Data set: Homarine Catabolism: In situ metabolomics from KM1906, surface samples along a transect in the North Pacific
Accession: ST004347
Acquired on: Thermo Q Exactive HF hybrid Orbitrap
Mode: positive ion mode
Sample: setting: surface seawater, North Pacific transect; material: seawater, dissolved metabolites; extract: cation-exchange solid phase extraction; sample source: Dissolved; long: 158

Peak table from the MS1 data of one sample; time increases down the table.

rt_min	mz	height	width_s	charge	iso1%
14.40	227.201	1.5e4	34	-	-
14.42	235.951	7.7e4	18	-	-
14.42	717.908	4.9e4	14	-	-
14.42	481.904	3.7e4	13	-	-
14.42	176.962	3.0e4	27	-	-
14.42	601.853	2.7e4	15	-	-
14.42	166.050	1.9e4	331	-	-
14.42	227.477	1.5e4	11	-	-
14.42	276.053	1.5e4	10	-	-
14.42	369.967	1.5e4	10	-	-
14.42	480.006	1.5e4	9	-	-
14.43	179.010	6.0e4	18	-	-
14.43	365.011	1.6e4	6	-	-
14.45	602.914	8.1e4	15	-	-
14.45	478.010	7.1e4	11	-	-
14.45	230.995	6.9e4	15	-	-
14.45	599.955	2.6e4	12	-	-
14.45	822.991	1.9e4	6	-	-
14.45	604.911	1.8e4	12	-	-
14.45	709.994	1.7e4	5	-	-
14.45	121.101	1.7e4	28	-	-
14.45	169.086	1.6e4	12	-	-
14.45	358.201	1.6e4	10	-	-
14.47	712.953	7.5e4	11	-	-
14.47	707.997	4.9e4	10	-	-
14.47	827.947	2.9e4	10	-	-
14.47	596.898	2.6e4	11	-	-
14.47	595.000	2.4e4	9	-	-
14.47	719.904	2.2e4	11	-	-
14.47	211.005	2.1e4	14	-	-
14.47	161.059	2.0e4	16	-	-
14.47	420.332	2.0e4	168	-	-
14.47	407.936	1.8e4	16	-	-
14.47	105.070	1.7e4	38	-	-
14.47	325.999	1.7e4	11	-	-
14.48	250.018	2.8e4	12	-	-
14.48	211.097	1.9e4	36	-	-
14.48	281.008	1.9e4	18	-	-
14.50	234.134	2.7e4	7	-	-
14.50	612.825	2.4e4	10	-	-
14.50	135.024	2.3e4	11	-	-
14.50	832.902	2.2e4	11	-	-
14.50	714.950	2.2e4	10	-	-
14.50	675.936	2.1e4	13	-	-
14.50	353.936	2.0e4	66	-	-
14.50	484.961	1.8e4	13	-	-
14.50	711.891	1.8e4	10	-	-
14.51	372.926	7.8e4	17	-	-
14.51	487.921	7.4e4	17	-	-
14.51	607.870	4.5e4	17	-	-
14.51	492.876	4.0e4	20	-	-
14.51	722.864	3.0e4	15	-	-
14.51	445.949	2.4e4	15	-	-
14.51	254.973	2.1e4	17	-	-
14.51	188.128	2.0e4	53	-	-
14.51	560.943	1.8e4	12	-	-
14.51	153.957	1.8e4	17	-	-
14.51	216.159	1.7e4	45	-	-
14.51	680.892	1.7e4	16	-	-
14.51	350.945	1.5e4	10	-	-
14.53	377.882	5.0e4	23	-	-
14.53	375.929	2.2e4	21	-	-
14.53	259.928	2.0e4	21	-	-
14.53	371.865	1.9e4	19	-	-
14.53	440.993	1.7e4	12	-	-
14.53	606.809	1.6e4	16	-	-
14.55	333.969	3.3e4	19	-	-
14.56	264.884	3.8e4	12	-	-
14.56	455.859	2.1e4	9	-	-
14.56	402.867	1.8e4	25	-	-
14.58	223.977	6.3e4	244	-	-
14.59	340.865	5.0e4	25	-	-
14.59	297.897	3.4e4	12	-	-
14.59	144.934	3.2e4	28	-	-
14.59	493.900	1.9e4	6	-	-
14.59	613.849	1.5e4	5	-	-
14.61	244.024	3.2e4	16	-	-
14.61	520.355	2.8e4	13	-	-
14.61	319.879	2.8e4	8	-	-
14.61	404.819	2.5e4	6	-	-
14.61	540.827	1.7e4	8	-	-
14.61	140.126	1.7e4	24	-	-
14.61	202.997	1.5e4	25	-	-
14.63	240.956	7.6e4	9	-	-
14.63	284.870	6.9e4	8	-	-
14.63	378.906	5.8e4	16	-	-
14.63	498.855	5.0e4	9	1	35
14.63	300.928	4.0e4	21	-	-
14.63	618.805	3.0e4	8	-	-
14.63	306.852	2.8e4	6	-	-
14.63	224.979	2.7e4	13	-	-
14.63	520.837	2.3e4	10	-	-
14.63	384.403	2.0e4	78	-	-
14.63	318.893	2.0e4	12	-	-
14.63	198.944	1.9e4	10	-	-
14.63	199.930	1.8e4	8	-	-
14.63	340.348	1.7e4	58	-	-
14.63	419.881	1.6e4	10	-	-
14.63	101.035	1.6e4	17	-	-
14.63	217.941	1.6e4	6	-	-
14.63	299.932	1.5e4	14	-	-
14.64	420.877	4.9e4	10	-	-
14.64	239.923	4.4e4	10	-	-
14.64	313.996	4.0e4	68	-	-
14.64	373.950	3.8e4	22	-	-
14.64	180.894	3.7e4	12	-	-
14.64	342.900	3.1e4	9	-	-
14.64	576.833	2.1e4	8	-	-
14.64	377.909	2.0e4	9	-	-
14.64	223.945	1.8e4	10	-	-
14.64	166.916	1.8e4	16	-	-
14.64	195.088	1.8e4	119	-	-
14.64	205.947	1.7e4	10	-	-
14.64	360.867	1.5e4	10	-	-
14.66	204.913	5.8e4	14	-	-
14.66	442.860	2.0e4	7	-	-
14.66	288.290	1.6e4	20	-	-
14.66	88.087	1.6e4	41	-	-
14.67	93.070	1.6e4	53	-	-
14.67	261.143	1.5e4	21	-	-
14.69	238.888	1.9e4	9	-	-
14.69	276.921	1.6e4	38	-	-
14.74	159.065	1.6e4	32	-	-
14.74	130.065	1.5e4	45	-	-
14.75	124.041	1.9e4	50	-	-
14.75	315.301	1.7e4	35	-	-
14.77	547.916	1.8e4	64	-	-
14.77	357.099	1.6e4	23	-	-
14.78	117.103	2.0e4	31	-	-
14.78	423.869	1.5e4	10	-	-
14.80	338.885	2.3e4	28	-	-
14.82	77.039	3.0e4	18	-	-
14.82	298.903	2.0e4	36	-	-
14.82	416.862	1.9e4	59	-	-
14.82	137.057	1.7e4	14	-	-
14.82	107.061	1.6e4	9	-	-
14.83	147.080	1.6e4	18	-	-
14.83	471.936	1.6e4	12	-	-
14.85	241.003	2.0e4	84	-	-
14.85	316.188	1.5e4	37	-	-
14.88	89.108	5.2e4	189	-	-
14.88	150.091	1.6e4	14	-	-
14.88	128.082	1.6e4	23	-	-
14.88	227.474	1.6e4	29	-	-
14.88	340.348	1.5e4	29	-	-
14.89	97.051	1.7e4	23	-	-
14.89	186.912	1.6e4	24	-	-
14.89	107.967	1.6e4	38	-	-
14.89	136.112	1.6e4	46	-	-
14.89	274.894	1.5e4	17	-	-
14.91	250.051	2.4e4	24	-	-
14.91	116.082	1.5e4	41	-	-
14.93	218.984	1.8e4	52	-	-
14.93	379.902	1.7e4	17	-	-
14.94	552.871	3.4e4	174	-	-
14.94	106.066	1.5e4	14	-	-
14.94	124.097	1.5e4	59	-	-
14.96	274.910	2.0e4	21	-	-
14.96	183.102	2.0e4	69	-	-
14.96	378.862	1.9e4	39	-	-
14.96	421.874	1.6e4	38	-	-
14.96	678.827	1.5e4	15	-	-
14.97	157.122	1.8e4	63	-	-
14.97	369.135	1.6e4	18	-	-
15.00	344.892	2.8e4	42	-	-
15.00	335.978	2.6e4	47	-	-
15.00	280.900	1.7e4	38	-	-
15.02	78.956	3.3e4	188	-	-
15.02	230.085	2.1e4	138	-	-
15.02	296.918	1.8e4	33	-	-
15.02	380.895	1.7e4	36	-	-
15.02	256.165	1.6e4	15	-	-
15.02	423.904	1.5e4	13	-	-
15.02	462.147	1.5e4	36	-	-
15.02	660.816	1.5e4	23	-	-
15.05	294.972	1.8e4	57	-	-
15.07	480.858	2.1e4	32	-	-
15.07	188.128	1.7e4	32	-	-
15.07	185.154	1.5e4	6	-	-
15.08	294.952	4.8e4	185	-	-
15.08	356.880	4.5e4	52	-	-
15.08	77.039	2.9e4	7	-	-
15.08	261.121	2.3e4	76	-	-
15.08	211.169	1.8e4	12	-	-
15.08	227.476	1.5e4	17	-	-
15.10	218.936	6.0e4	185	-	-
15.10	402.885	3.6e4	130	-	-
15.10	360.181	1.6e4	43	-	-
15.10	314.147	1.5e4	32	-	-
15.11	275.928	2.4e4	26	-	-
15.11	277.098	1.7e4	94	-	-
15.11	165.068	1.6e4	12	-	-
15.11	279.903	1.6e4	48	-	-
15.13	188.948	1.6e4	72	-	-
15.13	73.040	1.5e4	10	-	-
15.15	214.984	2.3e4	57	-	-
15.18	471.936	1.6e4	21	-	-
15.18	230.248	1.5e4	33	-	-
15.19	105.043	4.5e4	41	-	-
15.19	151.097	2.2e4	112	-	-
